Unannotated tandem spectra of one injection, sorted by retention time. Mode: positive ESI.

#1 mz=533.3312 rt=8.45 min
Product m/z: 515.038; 516.010; 497.028; 453.053; 469.014; 517.047; 489.047; 498.024; 470.004; 471.052
intensity: 100; 27; 11; 8; 7; 6; 4; 3; 3; 3

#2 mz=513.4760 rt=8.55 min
Product m/z: 469.045; 495.000; 470.051; 484.999; 457.057; 441.044; 453.015; 467.027; 497.072; 471.011
intensity: 100; 42; 37; 34; 23; 23; 23; 16; 15; 14

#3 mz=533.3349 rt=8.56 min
Product m/z: 515.027; 516.030; 497.046; 469.079; 514.082; 453.053; 517.020; 471.024; 513.164; 489.035
intensity: 100; 39; 13; 9; 8; 8; 7; 5; 5; 4

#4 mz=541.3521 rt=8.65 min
Product m/z: 499.041; 513.005; 500.009; 485.054; 513.979; 525.975; 486.044; 501.024; 498.053; 515.021
intensity: 100; 83; 30; 29; 23; 14; 10; 6; 6; 4

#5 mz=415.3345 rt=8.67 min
Product m/z: 119.098; 295.064; 397.148; 126.980; 277.027; 398.172; 133.149; 120.124; 117.012; 296.129
intensity: 100; 33; 24; 13; 12; 11; 9; 9; 8; 8

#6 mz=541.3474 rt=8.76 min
Product m/z: 499.017; 513.014; 500.020; 485.033; 514.009; 498.043; 486.030; 525.967; 515.012; 500.970
intensity: 100; 95; 36; 29; 26; 10; 10; 10; 8; 6

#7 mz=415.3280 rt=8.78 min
Product m/z: 119.099; 397.121; 295.069; 399.127; 133.028; 277.113; 150.974; 408.022; 120.015; 126.950
intensity: 100; 24; 20; 13; 13; 12; 8; 7; 7; 6

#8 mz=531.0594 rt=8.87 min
Product m/z: 485.094; 467.082; 513.046; 486.087; 468.080; 514.108; 487.085; 501.068; 511.054; 469.036
intensity: 100; 77; 67; 35; 30; 23; 14; 13; 12; 9

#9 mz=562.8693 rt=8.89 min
Product m/z: 545.040; 501.083; 545.998; 527.058; 517.046; 543.110; 528.028; 519.083; 273.062; 502.093
intensity: 100; 34; 25; 24; 11; 10; 9; 9; 7; 7

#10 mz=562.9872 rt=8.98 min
Product m/z: 545.044; 545.990; 501.093; 527.073; 517.077; 528.055; 273.043; 502.042; 543.168; 519.062
intensity: 100; 25; 23; 17; 8; 7; 7; 5; 5; 5

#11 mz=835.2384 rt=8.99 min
Product m/z: 817.053; 545.009; 799.097; 547.049; 818.064; 273.055; 815.125; 529.045; 816.137; 789.063
intensity: 100; 72; 42; 22; 19; 18; 18; 14; 14; 10

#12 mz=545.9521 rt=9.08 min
Product m/z: 527.049; 273.049; 526.057; 517.065; 528.011; 499.038; 244.994; 274.053; 501.065; 529.000
intensity: 100; 73; 29; 27; 27; 14; 13; 13; 9; 9

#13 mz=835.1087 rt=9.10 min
Product m/z: 545.024; 817.094; 799.084; 273.049; 815.069; 547.073; 499.080; 517.091; 527.072; 501.122
intensity: 100; 53; 47; 23; 13; 12; 12; 12; 12; 10

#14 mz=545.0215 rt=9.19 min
Product m/z: 527.045; 273.014; 528.000; 517.018; 499.073; 244.998; 489.073; 501.070; 255.021; 473.077
intensity: 100; 66; 38; 28; 18; 16; 15; 11; 8; 8

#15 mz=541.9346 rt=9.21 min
Product m/z: 499.015; 513.007; 525.034; 524.046; 526.043; 500.015; 485.017; 523.026; 514.013; 485.971
intensity: 100; 97; 61; 48; 34; 34; 31; 30; 23; 9

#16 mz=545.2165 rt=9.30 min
Product m/z: 527.033; 273.065; 501.050; 527.999; 517.059; 499.061; 489.077; 515.021; 245.051; 217.041
intensity: 100; 80; 32; 30; 29; 18; 17; 16; 16; 11

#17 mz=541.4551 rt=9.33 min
Product m/z: 499.016; 513.010; 500.010; 484.990; 514.017; 515.047; 498.018; 525.975; 486.015; 501.030
intensity: 100; 87; 31; 29; 25; 8; 8; 8; 7; 6

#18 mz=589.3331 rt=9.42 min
Product m/z: 571.060; 572.054; 557.032; 573.021; 558.047; 561.103; 344.094; 543.037; 538.954; 545.104
intensity: 100; 32; 17; 6; 5; 5; 3; 3; 3; 2

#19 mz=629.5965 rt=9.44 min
Product m/z: 611.039; 567.056; 612.021; 597.054; 592.988; 613.126; 507.076; 568.052; 585.093; 595.173
intensity: 100; 36; 30; 22; 18; 18; 16; 14; 10; 9

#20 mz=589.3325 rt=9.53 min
Product m/z: 571.070; 572.011; 557.029; 573.037; 570.108; 558.076; 561.129; 243.015; 283.020; 544.045
intensity: 100; 32; 12; 11; 6; 4; 4; 4; 3; 3

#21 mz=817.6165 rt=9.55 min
Product m/z: 799.045; 545.050; 800.026; 528.057; 527.033; 797.143; 524.121; 529.051; 755.064; 781.062
intensity: 100; 40; 40; 37; 32; 28; 27; 25; 24; 22

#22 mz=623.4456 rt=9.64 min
Product m/z: 423.173; 551.179; 569.203; 477.196; 495.204; 369.113; 552.193; 424.171; 570.134; 496.231
intensity: 100; 84; 66; 48; 48; 47; 21; 12; 11; 10

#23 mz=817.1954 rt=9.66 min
Product m/z: 797.175; 798.092; 799.074; 524.104; 800.088; 506.105; 781.084; 528.064; 527.053; 779.135
intensity: 100; 56; 37; 24; 13; 12; 10; 10; 10; 9

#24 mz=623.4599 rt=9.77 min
Product m/z: 605.224; 551.181; 423.123; 569.165; 589.030; 276.002; 607.117; 612.857; 604.148; 469.085
intensity: 100; 79; 74; 74; 56; 49; 42; 40; 38; 34

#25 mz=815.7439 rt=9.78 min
Product m/z: 797.111; 524.082; 798.071; 506.108; 525.104; 799.063; 507.094; 796.097; 779.078; 780.114
intensity: 100; 75; 62; 27; 23; 19; 15; 15; 10; 10

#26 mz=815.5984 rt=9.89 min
Product m/z: 797.151; 798.080; 524.115; 506.108; 796.164; 507.103; 779.135; 525.097; 795.153; 799.099
intensity: 100; 47; 35; 29; 24; 17; 16; 14; 14; 11

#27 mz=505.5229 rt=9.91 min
Product m/z: 349.120; 489.215; 299.149; 305.121; 232.948; 274.986; 350.079; 486.026; 487.044; 300.123
intensity: 100; 78; 68; 40; 39; 20; 20; 18; 17; 13

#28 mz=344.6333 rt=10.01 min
Product m/z: 120.098; 300.320; 102.124; 327.215; 301.366; 268.293; 299.303; 177.116; 325.201; 313.210
intensity: 100; 83; 54; 18; 14; 10; 8; 5; 4; 4

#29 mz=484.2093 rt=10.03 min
Product m/z: 198.078; 287.006; 210.050; 154.050; 288.007; 466.080; 180.129; 285.974; 211.081; 199.106
intensity: 100; 96; 67; 47; 20; 18; 17; 16; 11; 11

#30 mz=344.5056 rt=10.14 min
Product m/z: 186.196; 325.178; 187.202; 184.199; 342.372; 240.143; 327.192; 244.887; 287.065; 185.207
intensity: 100; 29; 29; 19; 15; 13; 12; 11; 11; 9

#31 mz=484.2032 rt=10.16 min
Product m/z: 198.104; 222.152; 286.948; 466.095; 210.066; 153.974; 467.306; 337.182; 180.053; 199.161
intensity: 100; 66; 55; 48; 44; 38; 29; 29; 26; 25

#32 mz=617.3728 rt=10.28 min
Product m/z: 599.139; 581.202; 598.153; 601.056; 600.221; 412.978; 273.073; 583.196; 327.055; 582.119
intensity: 100; 35; 35; 33; 23; 15; 14; 13; 10; 8

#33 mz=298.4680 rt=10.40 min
Product m/z: 180.058; 265.084; 271.803; 279.936; 155.147; 186.052; 159.114; 296.178; 239.147; 188.959
intensity: 100; 69; 65; 52; 48; 41; 38; 31; 20; 19

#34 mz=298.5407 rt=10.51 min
Product m/z: 280.119; 279.178; 171.022; 180.044; 281.089; 158.124; 285.928; 281.235; 283.929; 238.928
intensity: 100; 41; 37; 34; 29; 28; 22; 22; 22; 22

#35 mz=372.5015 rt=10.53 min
Product m/z: 283.227; 300.205; 116.113; 354.325; 282.286; 301.213; 353.268; 310.383; 336.356; 355.074
intensity: 100; 49; 42; 29; 23; 16; 11; 11; 7; 6

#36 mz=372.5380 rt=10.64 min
Product m/z: 116.123; 269.055; 355.206; 354.097; 268.148; 285.178; 251.741; 283.252; 353.064; 221.053
intensity: 100; 55; 52; 32; 31; 31; 31; 28; 26; 26

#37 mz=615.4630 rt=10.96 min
Product m/z: 453.083; 597.159; 479.109; 421.039; 579.150; 435.008; 598.237; 392.978; 201.100; 599.217
intensity: 100; 88; 48; 27; 21; 20; 19; 19; 16; 16

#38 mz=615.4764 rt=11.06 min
Product m/z: 597.180; 453.077; 598.150; 479.099; 599.161; 579.162; 421.061; 201.143; 454.048; 480.082
intensity: 100; 66; 34; 33; 30; 25; 19; 12; 11; 10

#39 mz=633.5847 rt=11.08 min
Product m/z: 615.176; 597.159; 616.166; 598.172; 617.218; 614.150; 453.039; 580.163; 367.154; 599.135
intensity: 100; 55; 39; 14; 14; 12; 10; 9; 8; 7

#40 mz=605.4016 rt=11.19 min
Product m/z: 587.267; 586.300; 588.082; 561.224; 589.297; 598.709; 238.178; 479.432; 331.114; 565.160
intensity: 100; 69; 48; 44; 25; 16; 16; 16; 15; 14

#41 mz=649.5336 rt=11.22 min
Product m/z: 631.112; 236.090; 563.366; 535.204; 441.303; 632.268; 604.342; 630.198; 613.025; 631.977
intensity: 100; 67; 26; 26; 24; 23; 22; 22; 21; 21

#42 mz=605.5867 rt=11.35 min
Product m/z: 587.158; 569.136; 588.077; 589.195; 586.371; 571.269; 551.148; 203.199; 576.266; 586.017
intensity: 100; 41; 29; 24; 21; 18; 17; 16; 14; 14

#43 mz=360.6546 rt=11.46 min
Product m/z: 268.287; 341.359; 342.250; 343.140; 247.836; 125.147; 275.147; 276.086; 331.241; 270.210
intensity: 100; 17; 13; 13; 12; 11; 9; 6; 5; 5

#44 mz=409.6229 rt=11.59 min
Product m/z: 267.139; 309.190; 321.172; 213.101; 391.273; 268.138; 295.178; 307.134; 251.110; 249.139
intensity: 100; 47; 34; 32; 27; 15; 13; 13; 12; 11

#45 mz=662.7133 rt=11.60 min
Product m/z: 549.246; 336.144; 449.243; 550.238; 337.171; 218.118; 354.144; 450.228; 236.109; 551.267
intensity: 100; 96; 33; 27; 21; 11; 9; 8; 6; 4

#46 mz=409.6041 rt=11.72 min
Product m/z: 267.106; 309.205; 391.246; 213.098; 321.177; 268.094; 295.146; 265.163; 307.134; 310.231
intensity: 100; 56; 52; 39; 32; 21; 20; 19; 17; 17

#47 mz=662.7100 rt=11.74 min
Product m/z: 549.260; 336.158; 551.260; 449.198; 550.227; 607.286; 337.173; 354.154; 495.265; 218.101
intensity: 100; 71; 30; 27; 20; 18; 17; 13; 13; 10

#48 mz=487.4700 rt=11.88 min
Product m/z: 441.300; 305.102; 469.169; 423.213; 468.151; 442.197; 244.871; 412.156; 315.182; 378.397
intensity: 100; 77; 53; 40; 34; 29; 24; 23; 20; 18

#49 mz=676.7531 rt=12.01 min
Product m/z: 563.273; 336.144; 549.256; 350.171; 564.270; 463.280; 449.231; 351.213; 550.247; 337.172
intensity: 100; 81; 54; 39; 34; 29; 18; 15; 14; 13

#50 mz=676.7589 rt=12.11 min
Product m/z: 336.134; 563.244; 350.171; 549.277; 463.266; 564.291; 337.159; 449.224; 354.168; 232.105
intensity: 100; 97; 47; 43; 26; 19; 19; 18; 14; 11

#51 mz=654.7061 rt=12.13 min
Product m/z: 210.119; 196.129; 214.100; 441.196; 541.264; 528.222; 228.156; 527.228; 427.205; 542.345
intensity: 100; 79; 44; 32; 26; 23; 17; 16; 14; 13

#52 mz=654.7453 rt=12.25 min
Product m/z: 638.451; 611.364; 635.548; 636.193; 635.039; 210.230; 214.098; 637.062; 196.085; 636.485
intensity: 100; 74; 72; 70; 64; 61; 60; 57; 57; 54

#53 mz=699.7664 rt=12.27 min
Product m/z: 680.371; 682.282; 655.318; 654.149; 681.381; 654.424; 663.347; 682.584; 645.113; 532.312
intensity: 100; 68; 60; 55; 52; 47; 36; 35; 28; 25

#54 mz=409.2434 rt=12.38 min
Product m/z: 269.128; 211.115; 295.140; 391.254; 183.075; 270.118; 251.154; 307.168; 267.117; 212.107
intensity: 100; 66; 38; 31; 15; 13; 13; 12; 12; 9

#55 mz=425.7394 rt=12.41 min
Product m/z: 407.294; 284.355; 310.128; 409.321; 408.326; 381.246; 285.197; 301.092; 403.162; 313.195
intensity: 100; 80; 51; 35; 29; 25; 24; 22; 19; 17

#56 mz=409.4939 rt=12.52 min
Product m/z: 391.286; 269.117; 211.096; 270.150; 250.998; 392.346; 407.447; 142.991; 189.013; 267.096
intensity: 100; 98; 72; 32; 22; 22; 18; 18; 17; 17

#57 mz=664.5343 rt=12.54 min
Product m/z: 334.127; 335.111; 607.351; 332.104; 551.288; 590.360; 333.075; 337.233; 336.052; 646.352
intensity: 100; 33; 17; 13; 8; 6; 6; 5; 5; 4

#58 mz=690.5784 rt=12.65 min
Product m/z: 350.166; 563.278; 577.258; 688.365; 336.129; 564.235; 351.165; 463.216; 232.071; 578.252
intensity: 100; 93; 73; 42; 38; 27; 27; 20; 19; 17

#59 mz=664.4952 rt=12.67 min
Product m/z: 607.342; 551.267; 608.323; 662.414; 552.254; 495.162; 647.286; 334.118; 628.388; 335.168
intensity: 100; 60; 37; 28; 22; 13; 13; 11; 8; 8

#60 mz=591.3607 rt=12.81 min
Product m/z: 411.342; 412.305; 429.377; 430.368; 553.446; 589.359
intensity: 100; 27; 19; 6; 3; 2

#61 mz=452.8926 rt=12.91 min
Product m/z: 312.362; 313.323; 172.190; 311.205; 184.142; 311.375; 314.391; 410.397
intensity: 100; 24; 4; 3; 3; 2; 2; 1

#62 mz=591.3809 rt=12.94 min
Product m/z: 411.358; 412.304; 554.340; 429.370; 589.364; 553.307; 451.163; 574.154; 572.247; 573.791
intensity: 100; 23; 12; 11; 10; 10; 9; 8; 8; 8

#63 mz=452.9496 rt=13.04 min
Product m/z: 312.389; 309.150; 411.186; 313.370; 325.117; 413.183; 295.109; 310.363; 431.875; 432.368
intensity: 100; 33; 26; 20; 19; 12; 11; 8; 7; 7

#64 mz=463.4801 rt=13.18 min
Product m/z: 355.191; 356.220; 445.182; 395.242; 444.381; 419.190; 428.180; 445.370; 417.251; 447.285
intensity: 100; 17; 13; 10; 10; 9; 8; 7; 6; 5

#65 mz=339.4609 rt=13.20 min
Product m/z: 321.299; 303.244; 155.087; 283.293; 186.157; 195.191; 251.166; 198.929; 153.139; 177.161
intensity: 100; 35; 34; 20; 19; 17; 15; 15; 15; 14

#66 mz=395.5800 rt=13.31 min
Product m/z: 377.311; 311.197; 269.157; 372.124; 373.326; 376.298; 371.826; 378.252; 373.059; 374.161
intensity: 100; 89; 85; 63; 62; 56; 42; 40; 39; 39

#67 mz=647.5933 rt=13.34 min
Product m/z: 441.261; 385.227; 591.339; 592.309; 442.223; 291.090; 329.109; 347.117; 234.977; 535.348
intensity: 100; 37; 31; 17; 17; 13; 12; 12; 10; 8

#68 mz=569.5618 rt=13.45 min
Product m/z: 551.337; 371.125; 550.555; 491.229; 327.204; 287.108; 552.397; 550.247; 553.029; 553.347
intensity: 100; 75; 58; 43; 43; 35; 28; 27; 25; 25

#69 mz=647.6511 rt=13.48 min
Product m/z: 441.237; 591.348; 385.234; 527.378; 442.311; 592.322; 329.149; 291.073; 347.174; 629.374
intensity: 100; 59; 44; 34; 27; 26; 19; 17; 17; 15

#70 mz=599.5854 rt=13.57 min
Product m/z: 555.247; 581.325; 341.377; 557.063; 597.380; 579.438; 583.454; 580.363; 283.214; 315.178
intensity: 100; 81; 80; 72; 63; 61; 45; 43; 42; 40

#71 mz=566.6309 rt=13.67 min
Product m/z: 387.251; 388.232; 341.271; 387.717; 342.314; 388.742; 385.762; 551.387; 509.253; 507.208
intensity: 100; 61; 55; 29; 21; 14; 10; 7; 7; 6

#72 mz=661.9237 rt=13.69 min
Product m/z: 551.264; 495.184; 607.377; 336.144; 489.262; 549.266; 583.022; 616.970; 491.524; 381.340
intensity: 100; 68; 60; 47; 32; 20; 19; 15; 15; 13

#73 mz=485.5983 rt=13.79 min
Product m/z: 329.285; 255.167; 407.366; 404.241; 440.880; 289.991; 465.272; 281.134; 253.150; 197.209
intensity: 100; 85; 78; 75; 61; 57; 54; 46; 43; 41

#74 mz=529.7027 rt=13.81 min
Product m/z: 485.289; 511.190; 512.912; 395.221; 512.289; 257.178; 509.932; 443.334; 272.053; 346.772
intensity: 100; 86; 84; 84; 77; 70; 64; 63; 62; 60

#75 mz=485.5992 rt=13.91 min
Product m/z: 443.365; 332.085; 275.063; 467.266; 303.072; 439.142; 466.277; 329.240; 371.171; 353.173
intensity: 100; 94; 92; 91; 88; 83; 76; 76; 68; 67

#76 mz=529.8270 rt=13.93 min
Product m/z: 271.275; 270.245; 272.293; 483.154; 301.241; 511.291; 349.178; 473.343; 484.278; 505.828
intensity: 100; 75; 66; 62; 38; 34; 33; 33; 31; 24

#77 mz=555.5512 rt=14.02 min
Product m/z: 297.244; 296.258; 311.267; 298.292; 537.406; 270.289; 283.236; 300.334; 327.182; 371.134
intensity: 100; 86; 83; 62; 53; 50; 44; 35; 34; 31

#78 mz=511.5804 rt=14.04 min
Product m/z: 461.222; 255.180; 467.298; 283.191; 463.319; 256.308; 495.389; 489.173; 493.269; 282.999
intensity: 100; 89; 84; 81; 72; 61; 55; 49; 49; 48

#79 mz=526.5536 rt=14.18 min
Product m/z: 270.290; 327.147; 484.131; 300.268; 509.340; 508.544; 503.972; 271.273; 507.383; 283.238
intensity: 100; 63; 29; 26; 21; 15; 15; 13; 13; 12

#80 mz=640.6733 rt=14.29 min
Product m/z: 622.633; 283.243; 623.510; 555.229; 606.298; 624.467; 620.963; 621.298; 541.038; 553.285
intensity: 100; 83; 40; 34; 16; 14; 13; 12; 10; 10

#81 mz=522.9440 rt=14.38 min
Product m/z: 298.326; 270.305; 299.308; 271.323; 255.116; 512.681; 272.330; 503.172; 300.363; 268.302
intensity: 100; 78; 18; 18; 3; 3; 2; 2; 2; 2

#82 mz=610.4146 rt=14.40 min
Product m/z: 355.028; 356.019; 268.957; 357.030; 535.403; 536.402; 284.933; 269.938; 270.913; 414.994
intensity: 100; 24; 16; 14; 9; 8; 8; 6; 3; 3

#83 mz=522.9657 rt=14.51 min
Product m/z: 298.357; 270.311; 465.347; 283.106; 255.094; 296.372; 407.364; 297.149; 505.570; 479.259
intensity: 100; 59; 25; 17; 17; 13; 11; 11; 10; 10

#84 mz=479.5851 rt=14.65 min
Product m/z: 197.038; 461.244; 265.265; 460.347; 198.010; 337.206; 239.216; 457.334; 379.084; 314.928
intensity: 100; 14; 10; 10; 9; 8; 7; 7; 6; 5

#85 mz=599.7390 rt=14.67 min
Product m/z: 582.493; 583.528; 475.194; 555.224; 342.265; 581.427; 415.165; 371.196; 564.598; 564.326
intensity: 100; 35; 10; 10; 9; 7; 7; 6; 6; 4

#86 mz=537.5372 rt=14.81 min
Product m/z: 255.118; 491.422; 197.087; 256.140; 492.389; 213.084; 239.122; 493.385; 198.099; 520.377
intensity: 100; 27; 14; 11; 8; 7; 3; 3; 2; 2

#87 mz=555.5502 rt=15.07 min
Product m/z: 521.371; 539.328; 329.289; 536.348; 511.199; 537.251; 495.342; 510.348; 524.962; 425.786
intensity: 100; 98; 82; 75; 55; 51; 50; 49; 47; 35

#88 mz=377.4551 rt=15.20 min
Product m/z: 293.181; 251.169; 253.118; 294.214; 307.180; 297.256; 183.148; 252.155; 197.122; 283.219
intensity: 100; 54; 22; 19; 17; 15; 14; 13; 12; 11

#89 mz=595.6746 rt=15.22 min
Product m/z: 313.165; 255.083; 271.136; 314.147; 256.069; 577.303; 272.025; 315.157; 579.158; 273.241
intensity: 100; 29; 16; 10; 6; 3; 3; 2; 2; 2

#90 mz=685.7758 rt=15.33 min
Product m/z: 641.423; 640.296; 629.366; 670.241; 666.198; 609.241; 616.584; 261.928; 273.178; 511.428
intensity: 100; 91; 86; 85; 77; 51; 50; 47; 45; 45

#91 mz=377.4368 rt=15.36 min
Product m/z: 293.164; 251.167; 294.195; 253.141; 307.191; 339.245; 357.286; 283.185; 151.135; 297.218
intensity: 100; 44; 26; 25; 22; 21; 17; 16; 16; 15

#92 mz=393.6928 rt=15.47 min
Product m/z: 268.144; 269.129; 267.164; 335.265; 199.135; 211.100; 270.128; 251.124; 227.126; 309.142
intensity: 100; 40; 20; 14; 10; 8; 8; 7; 6; 6

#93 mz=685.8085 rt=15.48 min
Product m/z: 640.395; 647.363; 634.247; 515.522; 374.431; 650.334; 545.116; 586.272; 618.461; 511.584
intensity: 100; 58; 58; 33; 33; 32; 27; 26; 26; 22

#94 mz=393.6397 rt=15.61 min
Product m/z: 268.155; 269.154; 335.205; 267.155; 211.121; 251.160; 375.280; 199.071; 309.143; 270.131
intensity: 100; 34; 18; 15; 10; 8; 7; 7; 6; 5

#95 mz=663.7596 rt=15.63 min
Product m/z: 607.320; 551.285; 552.269; 608.304; 495.270; 496.240; 549.255; 553.311; 336.142; 449.291
intensity: 100; 80; 28; 26; 24; 17; 11; 8; 7; 4

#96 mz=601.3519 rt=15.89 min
Product m/z: 599.239; 349.164; 459.312; 350.167; 487.199; 460.360; 415.157; 545.301; 560.515; 555.222
intensity: 100; 51; 9; 7; 2; 2; 2; 2; 2; 2

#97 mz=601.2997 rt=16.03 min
Product m/z: 599.254; 349.169; 415.222; 243.023; 350.123; 563.370; 557.252; 483.334; 582.391; 459.335
intensity: 100; 20; 7; 6; 5; 5; 5; 3; 3; 3

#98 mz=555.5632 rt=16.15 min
Product m/z: 519.370; 520.377; 461.365; 462.401; 327.154; 273.047; 511.173; 521.389; 237.080; 371.187
intensity: 100; 27; 22; 8; 4; 4; 4; 3; 3; 3

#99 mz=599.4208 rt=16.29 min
Product m/z: 555.223; 313.118; 511.193; 255.117; 323.281; 582.198; 271.142; 435.303; 372.087; 399.220
intensity: 100; 82; 71; 61; 57; 56; 50; 40; 38; 33

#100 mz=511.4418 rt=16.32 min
Product m/z: 327.148; 283.140; 467.263; 465.167; 495.331; 177.141; 455.256; 493.199; 243.022; 256.321
intensity: 100; 96; 55; 31; 27; 21; 21; 20; 19; 19

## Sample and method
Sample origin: Fungi
Acquired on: amaZon X
Preparation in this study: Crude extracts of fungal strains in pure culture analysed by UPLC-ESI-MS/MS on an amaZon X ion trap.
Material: crude extract of pure fungal culture
Setting: root endosphere isolate
Method: UPLC-ESI-MS/MS, amaZon X
Title: Metabolomics-based chemotaxonomy of root endophytic fungi - UPLC-ESI-MS/MS dataset
MassIVE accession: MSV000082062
